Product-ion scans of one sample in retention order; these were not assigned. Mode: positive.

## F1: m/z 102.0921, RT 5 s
60.046 : 100%, 102.090 : 80%, 60.083 : 10%

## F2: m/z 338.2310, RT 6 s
59.063 : 100%, 60.066 : 15%, 60.082 : 12%, 280.098 : 6%, 246.185 : 4%, 256.966 : 4%, 279.092 : 4%, 88.113 : 3%,
101.059 : 3%, 296.951 : 3%, 171.142 : 3%, 149.018 : 3%, 148.896 : 3%, 204.940 : 2%, 127.092 : 2%

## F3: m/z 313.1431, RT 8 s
149.021 : 100%, 91.053 : 79%, 313.139 : 67%, 205.082 : 36%, 239.073 : 6%, 296.198 : 3%, 271.161 : 2%, 296.227 : 2%

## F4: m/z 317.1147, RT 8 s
317.114 : 100%, 256.964 : 40%, 282.259 : 5%, 196.952 : 5%, 98.975 : 4%, 298.903 : 3%, 300.150 : 3%, 300.266 : 3%,
194.923 : 3%, 257.969 : 2%, 274.969 : 2%, 88.112 : 2%, 299.220 : 2%, 236.214 : 2%, 275.164 : 1%, 214.953 : 1%,
128.958 : 1%, 154.930 : 1%, 300.283 : 1%, 59.062 : 1%, 256.872 : 1%, 281.239 : 1%

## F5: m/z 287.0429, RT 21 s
179.039 : 100%, 245.149 : 85%, 203.137 : 66%, 181.035 : 39%, 270.284 : 25%, 252.203 : 21%, 71.040 : 18%, 177.042 : 18%,
270.213 : 15%, 73.037 : 15%, 269.130 : 15%, 184.943 : 15%, 180.933 : 13%, 161.095 : 13%, 234.069 : 13%, 90.062 : 11%,
234.196 : 11%, 142.083 : 10%, 88.063 : 10%, 270.188 : 10%, 269.212 : 10%, 270.141 : 9%

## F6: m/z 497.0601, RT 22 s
338.046 : 100%, 177.043 : 69%, 285.042 : 57%, 283.051 : 56%, 179.038 : 44%, 391.046 : 38%, 336.057 : 27%, 465.188 : 19%,
480.183 : 16%, 232.038 : 13%, 105.089 : 11%, 194.067 : 10%, 230.044 : 9%, 497.066 : 8%, 447.178 : 7%, 405.158 : 7%,
389.052 : 7%, 318.027 : 6%, 336.039 : 6%, 120.086 : 6%, 465.161 : 6%, 444.055 : 6%

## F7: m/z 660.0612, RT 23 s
112.897 : 100%, 586.499 : 69%, 320.712 : 58%, 114.893 : 54%, 526.537 : 53%, 600.174 : 47%, 512.566 : 45%, 322.709 : 41%,
276.910 : 40%, 192.010 : 40%, 643.363 : 36%, 526.590 : 33%, 474.810 : 31%, 318.728 : 31%, 628.226 : 29%, 260.749 : 28%,
578.591 : 28%, 544.659 : 27%, 528.529 : 26%, 528.549 : 26%, 290.765 : 26%, 504.701 : 26%

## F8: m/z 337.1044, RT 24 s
337.103 : 100%, 138.937 : 23%, 238.912 : 17%, 236.915 : 15%, 136.939 : 8%, 140.935 : 6%, 254.854 : 5%, 112.896 : 5%,
114.893 : 4%, 262.759 : 2%, 255.061 : 1%, 239.004 : 1%, 238.881 : 1%, 263.043 : 1%, 239.103 : 1%, 277.052 : 1%,
260.761 : 1%, 178.875 : 1%, 188.829 : 1%, 96.927 : 1%, 180.972 : 1%

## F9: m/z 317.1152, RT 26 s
136.940 : 100%, 218.943 : 45%, 234.917 : 24%, 317.115 : 11%

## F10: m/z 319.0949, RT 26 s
319.095 : 100%, 138.938 : 90%, 136.940 : 62%, 220.941 : 47%, 236.915 : 29%, 218.943 : 27%, 234.917 : 8%, 220.901 : 7%,
274.910 : 5%, 122.925 : 4%, 94.930 : 3%

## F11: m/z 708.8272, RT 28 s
610.850 : 100%, 708.824 : 83%, 512.874 : 72%, 332.892 : 54%, 316.919 : 49%, 234.914 : 45%, 414.898 : 40%, 136.940 : 18%,
528.845 : 13%, 453.167 : 12%, 218.940 : 12%, 430.876 : 6%, 425.134 : 6%, 512.924 : 3%, 316.842 : 3%, 176.872 : 3%,
610.903 : 3%, 512.775 : 3%, 430.789 : 3%, 292.878 : 3%, 513.051 : 3%, 236.920 : 2%

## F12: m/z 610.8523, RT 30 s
332.895 : 100%, 136.940 : 98%, 355.074 : 93%, 234.918 : 92%, 425.145 : 79%, 325.032 : 79%, 551.005 : 77%, 354.869 : 72%,
316.918 : 63%, 512.759 : 50%, 512.877 : 50%, 507.022 : 49%, 425.122 : 45%, 316.933 : 39%, 512.850 : 37%, 373.053 : 32%,
218.945 : 31%, 357.057 : 31%, 325.047 : 30%, 551.073 : 26%, 468.936 : 24%, 176.875 : 22%

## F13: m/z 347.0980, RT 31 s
120.967 : 100%, 347.097 : 76%, 287.076 : 72%, 312.193 : 4%, 136.976 : 2%, 212.835 : 2%

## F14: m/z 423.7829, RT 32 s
388.359 : 100%, 364.058 : 97%, 176.873 : 51%, 326.207 : 46%, 241.189 : 39%, 239.141 : 20%

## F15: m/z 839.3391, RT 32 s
453.167 : 100%, 425.136 : 46%, 839.340 : 14%

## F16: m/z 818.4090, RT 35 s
415.212 : 100%, 432.238 : 62%, 818.410 : 35%, 387.180 : 26%, 404.207 : 19%, 119.085 : 9%, 281.138 : 5%, 135.080 : 2%

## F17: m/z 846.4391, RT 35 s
415.211 : 100%, 432.238 : 62%, 846.442 : 22%, 119.086 : 14%, 281.139 : 14%, 135.080 : 6%, 397.201 : 5%, 295.118 : 5%,
413.895 : 2%

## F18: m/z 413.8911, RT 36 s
119.089 : 100%, 88.120 : 86%, 263.120 : 50%

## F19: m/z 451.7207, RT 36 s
435.172 : 100%, 435.205 : 10%, 183.049 : 10%, 228.995 : 8%, 229.008 : 8%, 183.034 : 7%

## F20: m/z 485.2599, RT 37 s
485.264 : 100%, 71.061 : 31%, 284.177 : 5%, 468.361 : 4%, 425.142 : 4%, 185.008 : 3%, 124.988 : 3%, 425.121 : 2%,
468.382 : 2%, 263.053 : 2%, 119.083 : 1%, 283.167 : 1%, 440.225 : 1%, 151.096 : 1%

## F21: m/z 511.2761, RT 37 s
453.167 : 100%, 511.280 : 32%, 97.076 : 24%, 437.190 : 23%

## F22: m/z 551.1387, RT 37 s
453.166 : 100%, 551.139 : 20%, 137.071 : 3%, 491.132 : 2%

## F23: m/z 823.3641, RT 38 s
437.193 : 100%, 823.365 : 43%, 409.161 : 22%, 453.168 : 4%

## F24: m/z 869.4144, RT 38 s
455.168 : 100%, 454.171 : 77%, 453.166 : 55%

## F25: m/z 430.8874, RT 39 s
133.066 : 100%, 297.135 : 86%, 415.208 : 15%, 414.208 : 13%, 279.130 : 10%, 413.198 : 10%, 279.118 : 8%, 119.084 : 8%,
151.076 : 6%, 395.182 : 5%, 120.089 : 5%, 329.015 : 5%, 280.124 : 5%, 129.054 : 4%, 135.078 : 4%, 105.071 : 3%,
119.094 : 3%, 107.085 : 3%, 69.035 : 3%, 147.061 : 3%, 396.179 : 3%, 186.099 : 2%

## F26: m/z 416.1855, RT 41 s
119.086 : 100%, 120.089 : 71%, 135.080 : 14%, 136.084 : 9%, 282.141 : 5%, 398.202 : 4%, 133.064 : 3%, 281.138 : 3%,
107.086 : 3%, 296.121 : 3%, 117.070 : 2%, 91.055 : 2%, 134.068 : 2%

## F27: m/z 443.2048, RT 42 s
443.209 : 100%, 119.086 : 40%, 426.309 : 6%, 327.195 : 3%, 177.118 : 3%, 415.202 : 2%, 59.063 : 2%, 383.225 : 2%,
135.078 : 1%, 383.185 : 1%, 285.134 : 1%, 328.207 : 1%, 115.051 : 1%, 309.141 : 1%, 117.068 : 1%

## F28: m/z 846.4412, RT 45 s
415.212 : 100%, 432.238 : 39%, 846.443 : 17%, 119.086 : 11%, 281.139 : 9%, 135.081 : 3%, 397.201 : 3%, 295.118 : 2%

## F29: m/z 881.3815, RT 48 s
467.181 : 100%, 881.382 : 35%, 453.163 : 26%

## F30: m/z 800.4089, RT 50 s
415.211 : 100%, 369.183 : 46%, 800.416 : 35%, 432.236 : 34%, 386.210 : 28%, 313.125 : 8%, 119.086 : 7%, 281.137 : 5%,
135.080 : 2%, 351.196 : 2%

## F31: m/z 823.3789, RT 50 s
437.193 : 100%, 823.375 : 70%, 409.171 : 30%, 455.172 : 5%, 453.169 : 4%, 454.173 : 3%, 408.188 : 3%, 438.196 : 2%

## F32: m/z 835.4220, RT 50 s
421.219 : 100%, 835.414 : 83%, 437.192 : 29%, 420.187 : 4%, 287.144 : 3%, 419.186 : 2%

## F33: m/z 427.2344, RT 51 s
427.233 : 100%, 59.062 : 18%, 410.308 : 1%, 119.086 : 1%, 410.332 : 1%, 409.332 : 1%, 283.174 : 1%, 410.320 : 1%,
284.169 : 1%, 133.081 : 1%, 177.114 : 1%

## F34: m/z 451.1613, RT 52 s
451.161 : 100%, 395.102 : 14%, 331.131 : 12%, 433.157 : 7%, 377.093 : 6%, 387.193 : 6%, 434.182 : 5%, 175.015 : 3%,
165.030 : 2%, 275.067 : 2%, 119.084 : 1%, 321.025 : 1%, 231.079 : 1%, 391.168 : 1%, 369.180 : 1%, 313.125 : 1%,
339.044 : 1%, 147.021 : 1%, 120.090 : 1%, 135.020 : 1%, 227.042 : 1%, 339.029 : 1%

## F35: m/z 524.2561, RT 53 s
451.164 : 100%, 524.257 : 23%, 395.101 : 16%, 331.129 : 10%, 507.227 : 8%, 387.193 : 8%, 433.154 : 7%, 377.092 : 4%

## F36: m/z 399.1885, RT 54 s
343.130 : 100%, 287.069 : 22%, 119.086 : 21%, 317.120 : 11%, 227.046 : 9%, 235.151 : 6%, 338.961 : 6%, 83.051 : 4%,
147.077 : 3%, 283.108 : 3%, 175.013 : 3%, 120.090 : 2%, 133.058 : 2%

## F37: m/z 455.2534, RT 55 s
455.254 : 100%, 59.063 : 37%, 283.282 : 2%, 453.708 : 1%

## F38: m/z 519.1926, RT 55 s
437.193 : 100%, 519.194 : 28%, 459.176 : 19%, 416.213 : 12%, 502.292 : 10%, 119.085 : 4%, 330.276 : 3%, 415.214 : 3%,
461.233 : 2%

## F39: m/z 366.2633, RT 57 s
88.113 : 100%, 366.265 : 32%, 279.092 : 5%, 88.078 : 3%, 331.268 : 2%

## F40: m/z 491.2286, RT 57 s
491.230 : 100%, 59.063 : 15%, 456.251 : 2%, 435.172 : 2%, 409.185 : 1%, 456.334 : 1%, 489.653 : 1%, 230.245 : 1%,
409.205 : 1%, 330.878 : 1%

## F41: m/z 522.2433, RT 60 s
505.222 : 100%, 449.149 : 65%, 393.087 : 24%, 105.069 : 17%, 385.162 : 15%, 265.110 : 10%, 119.050 : 6%, 337.274 : 5%,
88.112 : 4%, 337.014 : 4%, 337.027 : 3%, 260.989 : 2%

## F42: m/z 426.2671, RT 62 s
426.270 : 100%, 285.243 : 55%, 409.313 : 22%, 88.113 : 21%, 408.247 : 6%, 313.144 : 5%, 159.117 : 4%, 187.113 : 3%,
119.088 : 3%, 409.174 : 3%, 391.282 : 3%, 133.068 : 3%, 254.250 : 3%, 188.116 : 2%, 89.061 : 2%, 259.236 : 2%,
363.261 : 2%, 177.107 : 2%, 283.186 : 2%, 409.212 : 2%, 133.083 : 2%, 160.118 : 2%

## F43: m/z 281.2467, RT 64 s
151.028 : 100%, 150.026 : 78%, 149.023 : 53%, 281.249 : 35%, 207.089 : 14%, 206.086 : 9%, 263.237 : 7%, 245.227 : 6%,
135.080 : 5%, 133.065 : 5%, 205.083 : 4%, 235.238 : 4%, 95.086 : 4%, 57.073 : 3%, 122.031 : 3%, 109.103 : 3%,
121.027 : 3%, 71.085 : 2%, 81.071 : 2%, 123.117 : 2%, 147.060 : 2%, 137.127 : 2%

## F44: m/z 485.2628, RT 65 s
485.268 : 100%, 88.114 : 17%, 468.356 : 17%, 71.063 : 11%, 328.199 : 10%, 327.204 : 5%, 89.114 : 5%, 177.108 : 3%,
133.085 : 2%, 468.393 : 2%, 467.358 : 2%, 59.061 : 2%, 222.140 : 2%, 365.156 : 2%, 343.223 : 2%, 313.267 : 2%,
173.073 : 2%, 301.136 : 2%, 117.098 : 2%, 134.092 : 2%, 185.196 : 1%, 173.122 : 1%

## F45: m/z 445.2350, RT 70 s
445.230 : 100%, 400.250 : 39%, 59.063 : 23%, 428.305 : 21%, 428.209 : 6%, 315.169 : 4%, 385.164 : 4%, 318.254 : 3%,
88.117 : 2%, 399.260 : 2%, 386.228 : 2%, 276.964 : 1%

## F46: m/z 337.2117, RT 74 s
59.063 : 100%, 337.211 : 71%, 279.091 : 6%, 133.061 : 5%, 187.113 : 5%, 201.052 : 4%, 159.114 : 4%, 157.097 : 3%,
133.071 : 3%, 119.083 : 2%

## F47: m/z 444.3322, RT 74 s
444.339 : 100%, 399.252 : 72%, 427.304 : 30%, 315.175 : 30%, 199.073 : 11%, 299.164 : 10%, 427.210 : 8%, 399.205 : 8%,
427.370 : 7%, 427.229 : 6%, 347.316 : 6%, 121.065 : 5%, 409.346 : 5%, 119.085 : 5%, 385.233 : 4%, 133.087 : 4%,
57.072 : 3%, 277.226 : 3%, 185.119 : 3%, 334.315 : 2%, 147.080 : 2%, 59.062 : 2%

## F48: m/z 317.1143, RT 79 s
317.113 : 100%, 256.965 : 11%, 300.253 : 3%, 282.230 : 2%, 256.265 : 2%, 264.241 : 2%, 282.243 : 1%, 264.232 : 1%,
299.247 : 1%, 255.054 : 1%, 196.925 : 1%, 59.062 : 1%, 300.277 : 1%, 254.260 : 1%, 253.249 : 1%, 240.231 : 1%,
208.177 : 1%, 171.179 : 1%

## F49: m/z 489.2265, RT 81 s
489.227 : 100%, 59.063 : 23%, 472.270 : 12%, 416.215 : 11%, 249.114 : 10%, 119.084 : 7%, 250.109 : 6%, 133.064 : 5%,
431.176 : 5%, 134.068 : 4%, 120.088 : 3%, 472.353 : 3%, 135.082 : 2%, 281.131 : 2%, 392.361 : 2%, 250.127 : 2%,
177.128 : 2%, 136.085 : 2%, 487.676 : 2%, 426.226 : 1%, 415.202 : 1%, 223.049 : 1%

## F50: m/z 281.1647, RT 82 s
151.029 : 100%, 150.026 : 91%, 149.023 : 55%, 281.164 : 28%, 207.093 : 23%, 206.088 : 5%, 123.032 : 5%, 121.030 : 4%,
122.032 : 3%, 263.236 : 2%, 98.972 : 2%

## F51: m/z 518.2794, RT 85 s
88.113 : 100%, 459.244 : 54%, 313.281 : 24%, 483.339 : 20%, 415.210 : 15%, 146.982 : 15%, 119.083 : 11%, 135.077 : 4%,
88.078 : 4%, 57.071 : 4%, 501.270 : 3%, 457.176 : 3%, 421.354 : 3%, 293.133 : 3%

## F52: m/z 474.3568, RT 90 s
474.354 : 100%, 59.062 : 20%, 415.204 : 4%, 119.085 : 3%, 60.065 : 3%, 472.757 : 2%, 144.097 : 2%, 433.126 : 2%,
281.151 : 2%, 147.108 : 1%, 88.115 : 1%, 121.097 : 1%, 85.030 : 1%, 95.062 : 1%, 457.354 : 1%, 439.242 : 1%,
439.335 : 1%, 430.372 : 1%, 91.055 : 1%

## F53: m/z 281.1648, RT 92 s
151.028 : 100%, 150.026 : 93%, 149.023 : 53%, 281.166 : 30%, 207.091 : 21%, 206.087 : 9%, 121.030 : 4%, 205.079 : 4%,
123.032 : 3%, 122.032 : 3%

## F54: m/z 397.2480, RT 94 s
397.248 : 100%, 59.063 : 47%, 379.313 : 7%, 271.159 : 7%, 133.062 : 7%, 207.102 : 7%, 135.082 : 6%, 304.703 : 5%,
296.181 : 4%, 199.106 : 4%, 119.026 : 4%, 388.785 : 4%, 119.089 : 3%, 256.961 : 3%, 133.078 : 2%, 133.095 : 1%,
133.103 : 1%, 296.196 : 1%

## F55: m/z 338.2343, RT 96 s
59.063 : 100%, 60.083 : 20%, 60.062 : 14%, 60.069 : 7%, 280.090 : 6%, 119.087 : 6%, 149.026 : 6%, 320.249 : 4%,
215.177 : 3%, 88.113 : 3%, 321.267 : 3%, 135.111 : 3%, 278.240 : 3%, 56.053 : 2%, 216.952 : 2%, 202.049 : 2%,
188.147 : 2%

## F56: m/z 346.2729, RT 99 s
346.273 : 100%, 329.004 : 28%, 174.990 : 16%, 98.984 : 14%, 329.259 : 7%, 329.083 : 7%, 252.999 : 7%, 176.989 : 6%,
311.280 : 5%, 251.003 : 4%, 328.228 : 4%, 329.149 : 4%, 329.027 : 4%, 111.083 : 4%, 279.234 : 3%, 121.108 : 3%,
311.182 : 3%, 203.078 : 3%, 105.076 : 2%, 209.144 : 2%, 182.018 : 2%, 297.235 : 2%

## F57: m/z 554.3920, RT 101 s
496.339 : 100%, 554.390 : 19%, 184.073 : 11%, 478.326 : 6%

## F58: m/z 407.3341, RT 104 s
239.148 : 100%, 301.130 : 76%, 133.085 : 70%, 89.061 : 43%, 155.004 : 35%, 129.059 : 32%, 347.177 : 30%, 347.253 : 30%,
270.197 : 26%, 347.212 : 22%, 347.195 : 15%, 151.096 : 15%, 81.069 : 11%, 149.028 : 10%, 129.051 : 5%

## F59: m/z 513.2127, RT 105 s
457.152 : 100%, 513.213 : 64%, 328.203 : 15%, 496.387 : 15%, 327.200 : 14%, 250.985 : 11%, 133.086 : 6%, 89.061 : 3%,
177.110 : 2%

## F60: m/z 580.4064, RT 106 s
522.355 : 100%, 580.410 : 18%, 184.073 : 16%, 504.345 : 6%, 302.146 : 6%, 301.142 : 6%, 497.096 : 2%

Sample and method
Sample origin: Mus musculus
Treatment: high-fat diet
Material: sciatic nerve
Strain: C57BL/6
Time: 16 weeks of age
Data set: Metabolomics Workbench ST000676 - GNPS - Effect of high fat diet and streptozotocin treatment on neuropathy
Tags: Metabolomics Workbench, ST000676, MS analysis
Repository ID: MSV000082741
